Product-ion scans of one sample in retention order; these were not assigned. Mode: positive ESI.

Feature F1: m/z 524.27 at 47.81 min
m/z	141.055	154.985	159.047	163.016	166.173	173.063	179.000	180.945	181.837	187.233	188.998	197.198	199.082	224.076	235.050	337.364	465.221	466.019
rel_int	24	24	56	33	54	35	31	999	61	22	32	37	44	24	32	21	102	19

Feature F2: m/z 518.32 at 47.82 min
m/z	183.989	459.194	460.292	500.268	501.391
rel_int	250	117	19	999	108

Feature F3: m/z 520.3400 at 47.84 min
m/z	184.001	185.081	450.798	460.304	501.296	502.265	503.334
rel_int	281	18	18	23	309	999	103

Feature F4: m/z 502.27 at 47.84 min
m/z	162.960	166.053	181.057	182.033	244.018	263.215	307.234	319.216	442.186	443.228	444.307
rel_int	42	11	63	15	19	15	12	19	223	999	100

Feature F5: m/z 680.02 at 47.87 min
m/z	542.429	543.240	544.574	554.797	562.728	564.540	610.719	612.759	619.207	620.608	622.683	623.431	632.839	633.915	655.696	661.205	662.631	663.419
rel_int	113	76	80	35	30	33	81	83	73	46	28	37	33	41	27	86	110	999

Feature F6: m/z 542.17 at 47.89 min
m/z	183.999	404.837	472.793	474.793	482.279	483.236	484.401	524.286	525.308
rel_int	200	26	22	18	74	182	15	999	63

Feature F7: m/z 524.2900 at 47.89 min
m/z	142.094	155.115	159.156	163.102	167.086	181.027	182.167	183.215	197.094	198.027	199.070	201.091	222.170	234.985	267.215	327.108	455.687	465.331
rel_int	27	37	30	46	49	999	30	90	108	40	121	41	25	128	84	40	34	175

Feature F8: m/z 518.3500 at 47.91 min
m/z	184.009	459.195	460.360	500.258	501.298
rel_int	219	57	13	999	111

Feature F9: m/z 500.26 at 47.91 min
m/z	145.119	159.138	160.880	162.974	166.107	173.029	175.140	180.958	183.962	187.148	215.037	234.852	243.206	261.223	275.275	441.183	442.252	450.924
rel_int	11	15	11	89	11	15	21	201	10	16	10	13	105	18	10	999	81	10

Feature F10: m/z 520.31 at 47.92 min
m/z	183.972	185.056	281.110	384.790	450.883	452.861	460.266	501.335	502.308	503.265
rel_int	308	29	10	13	20	17	17	528	999	114

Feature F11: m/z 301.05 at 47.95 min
m/z	171.010	171.985	188.968	190.068
rel_int	999	120	923	95

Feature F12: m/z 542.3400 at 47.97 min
m/z	184.001	404.800	406.857	472.785	474.742	481.195	482.133	483.174	484.215	524.292	525.302
rel_int	187	17	14	25	25	16	82	166	26	999	168

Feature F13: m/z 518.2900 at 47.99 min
m/z	183.995	185.066	390.905	450.818	459.247	500.254	501.289
rel_int	237	11	10	10	46	999	162

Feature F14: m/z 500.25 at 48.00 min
m/z	145.098	147.048	159.185	162.990	171.131	173.078	180.999	243.121	261.128	305.267	441.216	442.195
rel_int	18	15	11	37	10	12	149	108	13	15	999	63

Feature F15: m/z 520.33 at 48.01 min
m/z	183.977	185.103	384.814	450.790	452.861	460.254	474.767	501.300	502.294	503.263
rel_int	314	35	13	15	20	22	12	546	999	164

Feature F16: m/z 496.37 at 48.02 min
m/z	184.035	185.059	383.018	428.830	437.049	439.094	440.205	441.164	450.441	477.267	478.309	479.370
rel_int	284	12	40	38	11	138	40	13	11	126	999	117

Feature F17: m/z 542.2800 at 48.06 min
m/z	184.013	404.908	406.875	414.804	472.718	474.863	481.030	482.352	483.252	484.244	524.311	525.387
rel_int	206	14	15	13	27	21	16	88	109	24	999	136

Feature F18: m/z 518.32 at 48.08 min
m/z	183.994	459.228	500.249	501.362
rel_int	217	32	999	126

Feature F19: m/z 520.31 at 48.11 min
m/z	184.018	185.027	281.047	384.824	404.734	450.742	451.781	452.731	460.216	461.165	474.926	501.324	502.301	503.275
rel_int	339	55	14	14	10	19	12	21	19	10	11	893	999	147

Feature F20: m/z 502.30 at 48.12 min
m/z	148.026	161.029	162.951	165.938	180.898	182.024	212.894	244.254	281.130	291.178	307.335	319.293	441.230	442.185	443.235	444.285
rel_int	12	24	75	50	92	12	12	33	30	14	16	12	81	502	999	104

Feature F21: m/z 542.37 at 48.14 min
m/z	184.055	404.686	406.831	472.703	473.797	474.746	481.171	482.241	483.235	484.218	524.233	525.252
rel_int	203	17	17	27	13	19	11	108	117	20	999	216

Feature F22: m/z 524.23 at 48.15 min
m/z	143.169	151.915	159.073	162.878	166.177	168.980	170.868	181.062	182.076	197.068	198.129	199.060	225.134	234.957	267.209	465.203	466.271	507.809
rel_int	29	33	29	37	120	54	38	999	36	67	31	34	45	31	74	151	25	32

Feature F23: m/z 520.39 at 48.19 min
m/z	183.993	185.106	281.099	382.885	384.939	392.817	450.812	452.880	501.316	502.274	503.271
rel_int	360	51	18	11	10	12	15	23	999	897	150

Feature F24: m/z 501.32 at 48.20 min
m/z	162.981	166.148	173.048	177.178	181.000	182.030	183.008	189.194	244.222	261.207	306.196	307.334	429.694	433.058	441.216	442.224	443.328	482.886
rel_int	76	15	22	12	125	32	12	12	46	20	29	31	12	15	176	757	999	13

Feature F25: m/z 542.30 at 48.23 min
m/z	184.011	185.083	404.864	406.829	414.778	424.719	472.830	473.824	474.812	481.443	482.277	483.228	484.168	524.306	525.259
rel_int	228	11	24	11	12	13	29	16	24	15	113	109	22	999	206

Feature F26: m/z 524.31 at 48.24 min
m/z	156.851	166.045	169.157	170.954	179.147	180.998	182.144	201.119	211.035	222.952	239.296	265.109	267.148	285.157	439.034	455.064	465.229	466.771
rel_int	41	132	21	73	23	999	33	29	24	23	32	24	44	21	21	42	197	48

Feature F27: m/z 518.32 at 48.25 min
m/z	184.013	459.225	500.261	501.329
rel_int	222	22	999	139

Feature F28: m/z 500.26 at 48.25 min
m/z	159.144	163.000	173.133	181.024	187.066	243.138	287.332	305.081	317.293	441.149	442.239
rel_int	16	41	11	118	11	76	10	22	12	999	145

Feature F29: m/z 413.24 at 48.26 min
m/z	170.880	189.007	216.949	218.748	301.083	302.141	344.794	345.891	352.793	354.851	377.031	395.029
rel_int	83	103	20	14	999	183	56	11	29	14	10	27

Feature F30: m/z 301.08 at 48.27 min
m/z	153.032	170.955	172.006	189.052	190.073
rel_int	20	999	73	909	132

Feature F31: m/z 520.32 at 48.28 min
m/z	184.008	185.072	281.074	382.776	384.840	404.899	450.802	452.716	459.996	460.913	462.948	501.275	502.271	503.307
rel_int	291	45	13	13	16	13	22	24	14	11	10	999	779	99

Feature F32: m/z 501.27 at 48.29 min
m/z	149.150	155.044	162.992	164.057	166.171	181.044	181.952	243.231	244.251	258.143	259.284	288.236	307.274	318.018	441.208	442.216	443.208	483.083
rel_int	15	16	90	19	33	118	17	22	25	13	11	10	12	14	151	743	999	20

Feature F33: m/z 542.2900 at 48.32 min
m/z	183.962	184.937	404.780	414.874	472.791	474.767	481.266	482.295	483.311	484.488	523.133	524.300	525.363
rel_int	190	12	36	21	40	35	27	120	118	24	12	999	199

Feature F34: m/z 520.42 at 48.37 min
m/z	184.072	185.108	186.073	384.788	404.763	450.825	452.841	460.288	501.279	502.354	503.337
rel_int	273	53	11	13	13	13	33	16	999	637	96

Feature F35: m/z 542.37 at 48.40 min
m/z	184.075	185.103	404.815	406.836	414.861	424.685	426.831	456.746	472.827	474.201	474.911	481.150	482.209	483.195	484.365	524.258	525.246
rel_int	207	10	24	24	21	10	12	17	39	18	28	24	150	118	19	999	222

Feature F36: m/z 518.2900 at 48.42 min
m/z	183.992	450.708	459.246	500.237	501.325
rel_int	231	12	17	999	118

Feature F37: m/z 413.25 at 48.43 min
m/z	170.913	188.994	216.900	218.862	226.900	301.057	302.074	344.834	345.867	352.949	354.941	395.110
rel_int	82	120	24	19	13	999	193	53	12	26	19	11

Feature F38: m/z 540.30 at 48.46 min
m/z	402.734	404.861	412.804	414.890	420.825	422.799	426.907	470.792	471.883	472.777	479.183	481.183	482.310	494.985	505.461	521.267	522.112	523.148
rel_int	40	55	22	28	18	28	14	69	23	100	26	999	280	24	16	21	32	46

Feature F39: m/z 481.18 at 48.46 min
m/z	146.953	176.949	213.154	251.980	259.250	335.236	336.248	356.209	357.288	358.317	364.863	367.004	395.462	396.782	436.241	437.144	438.431	462.075
rel_int	590	55	29	18	22	532	87	22	999	222	24	27	20	37	27	507	70	24

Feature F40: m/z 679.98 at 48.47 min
m/z	542.541	543.368	544.557	552.539	554.721	562.716	610.659	612.730	619.266	622.277	623.384	632.845	633.838	642.498	661.499	662.782	663.436	671.266
rel_int	97	27	68	47	33	27	77	76	60	26	48	36	32	28	112	176	999	28

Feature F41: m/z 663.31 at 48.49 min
m/z	495.314	551.242	552.361	607.276	608.268
rel_int	30	418	50	999	128

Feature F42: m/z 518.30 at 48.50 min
m/z	183.996	459.235	500.235	501.248
rel_int	220	11	999	139

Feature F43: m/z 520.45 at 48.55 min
m/z	183.954	185.053	281.090	384.812	404.791	451.801	452.794	460.523	474.769	501.275	502.305	503.293
rel_int	282	57	16	24	13	21	27	17	11	999	556	128

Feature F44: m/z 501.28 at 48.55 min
m/z	147.885	161.079	162.821	166.019	170.185	175.157	181.052	189.111	198.242	244.140	263.157	306.273	307.198	441.236	442.249	443.208	459.549	484.174
rel_int	10	28	65	34	13	18	135	16	29	12	18	14	43	161	999	704	23	22

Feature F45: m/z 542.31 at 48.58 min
m/z	183.998	404.866	406.828	414.751	422.673	424.792	427.050	472.739	474.724	481.009	482.252	483.233	484.132	484.828	496.872	523.327	524.309	525.291
rel_int	169	64	43	22	18	15	13	61	56	42	177	130	25	14	30	16	999	200

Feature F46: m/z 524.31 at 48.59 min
m/z	143.076	156.061	159.033	163.084	168.898	173.197	180.211	181.033	209.102	211.216	224.249	228.219	281.955	389.040	465.156	467.000	477.324	505.838
rel_int	84	65	155	72	54	79	116	999	121	56	65	57	59	77	349	88	56	96

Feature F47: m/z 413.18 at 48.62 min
m/z	171.018	172.010	188.911	216.958	218.894	276.809	301.077	302.160	326.661	328.834	343.982	344.891	345.713	352.943	354.903	395.074
rel_int	70	16	114	15	20	11	999	185	13	11	15	57	13	25	23	11

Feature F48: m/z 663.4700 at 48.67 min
m/z	495.116	551.197	606.767	607.391
rel_int	29	469	125	999

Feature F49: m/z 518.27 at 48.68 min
m/z	183.962	390.809	450.809	459.375	500.248	501.276
rel_int	231	10	14	13	999	111

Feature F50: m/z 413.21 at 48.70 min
m/z	170.999	188.964	216.828	218.939	294.771	301.080	302.197	328.865	344.780	352.886	353.859	354.866	376.958	394.285	395.221
rel_int	77	101	17	14	12	999	159	11	77	30	11	21	13	10	15

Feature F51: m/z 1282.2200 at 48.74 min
m/z	686.326	701.793	1010.267	1023.615	1031.826	1086.848	1133.796	1148.999	1184.816	1188.512	1190.569	1214.605	1235.506	1237.401	1256.643	1257.619	1262.330	1264.159
rel_int	578	372	424	400	444	409	456	729	675	512	500	426	802	987	415	448	999	571

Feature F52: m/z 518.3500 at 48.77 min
m/z	183.989	382.720	390.790	450.750	459.307	499.535	500.298	501.349
rel_int	248	14	10	20	20	125	999	139

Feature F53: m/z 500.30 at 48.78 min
m/z	154.999	157.142	162.959	166.065	171.047	173.104	180.920	182.070	185.168	201.127	243.186	441.187	442.212
rel_int	13	13	44	10	11	24	110	12	14	10	58	999	179

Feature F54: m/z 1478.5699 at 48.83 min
m/z	762.090	1178.231	1224.261	1266.065	1282.533	1310.195	1328.617	1354.134	1419.847	1430.626	1431.526	1438.944	1445.221	1446.628	1448.254	1453.227	1458.049	1459.813
rel_int	71	107	69	99	199	109	71	142	202	999	85	237	76	281	98	90	116	145

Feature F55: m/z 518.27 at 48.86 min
m/z	184.066	380.802	390.764	448.824	450.953	458.887	499.562	500.285	501.355
rel_int	255	12	13	12	22	19	172	999	106

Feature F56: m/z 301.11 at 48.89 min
m/z	171.005	171.856	188.984	190.022
rel_int	940	40	999	112

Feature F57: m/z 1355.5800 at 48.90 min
m/z	1150.327	1154.970	1179.248	1181.721	1219.456	1236.136	1246.060	1251.443	1285.823	1308.955	1318.672	1324.026	1325.311	1328.415	1331.282	1335.001	1336.217	1337.134
rel_int	192	282	222	228	294	290	211	176	348	393	875	999	322	247	234	224	261	455

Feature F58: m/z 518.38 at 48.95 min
m/z	183.977	185.078	380.778	382.864	390.842	402.765	449.745	450.850	459.148	499.433	500.300	501.304
rel_int	254	10	15	10	15	12	11	29	23	171	999	191

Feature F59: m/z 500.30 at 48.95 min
m/z	147.081	154.959	159.156	162.028	163.019	166.094	173.192	175.123	181.038	243.272	260.215	261.211	262.241	287.189	305.189	440.671	441.279	442.204
rel_int	14	23	29	15	61	17	22	17	101	29	14	14	19	16	24	70	999	189

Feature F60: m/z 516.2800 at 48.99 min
m/z	183.982	378.932	379.852	380.836	386.710	388.927	390.765	399.772	400.801	446.672	447.752	448.801	454.924	456.882	458.441	478.743	498.283	499.363
rel_int	230	26	17	31	23	49	23	17	20	45	27	52	25	50	26	18	999	196

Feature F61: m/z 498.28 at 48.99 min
m/z	145.100	146.836	159.036	162.991	181.026	181.890	184.200	185.138	186.844	241.008	296.181	399.198	439.175	440.426	448.058	453.256	455.358	481.068
rel_int	26	16	46	45	999	89	94	23	70	165	40	49	574	67	20	43	101	116

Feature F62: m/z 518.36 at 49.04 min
m/z	184.053	185.054	382.730	390.802	400.862	402.835	448.887	450.831	459.161	472.902	499.276	500.280	501.292
rel_int	258	19	17	10	12	11	16	48	22	12	140	999	217

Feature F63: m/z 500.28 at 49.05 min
m/z	143.980	145.120	147.140	148.965	163.104	180.897	182.057	187.129	222.042	243.254	245.011	372.839	376.194	441.157	442.138	455.956	481.175	482.949
rel_int	10	19	13	17	33	184	25	18	12	36	10	11	15	999	256	12	18	11

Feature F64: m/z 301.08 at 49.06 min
m/z	153.123	170.997	171.979	188.947	189.968
rel_int	21	732	116	999	109

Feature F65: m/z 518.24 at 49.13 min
m/z	183.957	185.100	334.895	380.887	382.928	390.926	392.756	398.797	400.814	402.929	448.893	450.903	459.179	460.873	472.734	499.408	500.330	501.311
rel_int	286	19	19	17	26	20	14	16	17	12	26	57	37	19	21	235	999	172

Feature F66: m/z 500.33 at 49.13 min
m/z	154.949	159.121	162.905	166.130	173.206	174.986	181.019	182.145	219.042	243.226	287.188	317.171	320.926	440.400	441.178	442.274	472.781	482.774
rel_int	13	11	57	24	12	16	73	20	11	37	15	14	13	121	999	124	15	22

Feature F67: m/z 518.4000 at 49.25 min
m/z	184.065	184.868	380.971	382.744	390.826	392.895	402.801	450.748	457.825	459.075	460.446	472.867	496.588	499.323	500.261	501.297	508.748
rel_int	271	28	11	30	10	29	21	83	10	39	23	38	14	279	999	314	17

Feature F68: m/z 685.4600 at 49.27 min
m/z	267.050	281.124	325.037	340.975	342.048	343.016	355.001	355.981	429.010	429.971	431.039	467.355	548.752	616.701	617.645	661.558	666.220	667.401
rel_int	48	33	44	450	115	79	140	40	999	298	174	39	63	53	39	45	48	63

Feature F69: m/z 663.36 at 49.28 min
m/z	495.089	550.629	551.289	606.770	607.381
rel_int	35	16	370	131	999

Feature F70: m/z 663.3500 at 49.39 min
m/z	495.150	526.635	551.237	552.243	593.514	594.701	607.261	608.393
rel_int	39	17	400	62	12	25	999	110

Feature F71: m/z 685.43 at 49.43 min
m/z	266.886	340.952	342.023	342.995	354.957	356.035	357.019	428.993	430.019	431.048	548.819	568.775	570.956	616.632	618.762	638.504	666.374	667.425
rel_int	72	434	125	94	208	59	40	999	339	162	77	71	49	91	40	62	42	55

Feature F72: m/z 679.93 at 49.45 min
m/z	474.663	542.741	543.634	544.901	552.700	564.556	610.627	611.511	612.783	619.296	620.571	623.049	632.844	633.744	661.178	661.965	663.405	678.276
rel_int	27	103	45	111	59	48	146	49	74	28	83	72	82	40	111	88	999	52

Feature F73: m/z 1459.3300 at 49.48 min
m/z	787.786	834.454	1009.315	1094.495	1323.603	1337.695	1368.927	1390.925	1393.702	1412.231	1413.357	1422.648	1427.616	1428.712	1431.228	1437.840	1440.118	1443.354
rel_int	290	301	293	372	531	270	234	291	301	308	250	325	808	999	802	576	427	220

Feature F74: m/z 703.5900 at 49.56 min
m/z	221.015	333.754	341.029	356.291	385.125	405.303	508.534	560.168	566.557	568.695	569.300	634.671	650.773	656.734	672.894	679.484	684.970	685.943
rel_int	170	165	196	185	219	207	210	181	570	999	239	348	196	368	253	183	181	425

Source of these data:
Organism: Picocystis sp.
Instrument: LTQ XL
Preparation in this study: Total lipid extracts of phytoplankton cultures analysed by LC-MS on an LTQ XL in positive ion mode.
Study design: Total lipid extracts of five marine eukaryotic phytoplankton cultures were profiled by intact polar lipid mass spectrometry in positive mode. The design compares lipid profiles across different phytoplankton species, with one Pelagomonas culture grown without iron.
Sample: extract: total lipid extract; method: LTQ XL, positive mode; strain: SENEW1
Study: Eukaryotic marine phytoplankton cultures total lipid extracts positive mode
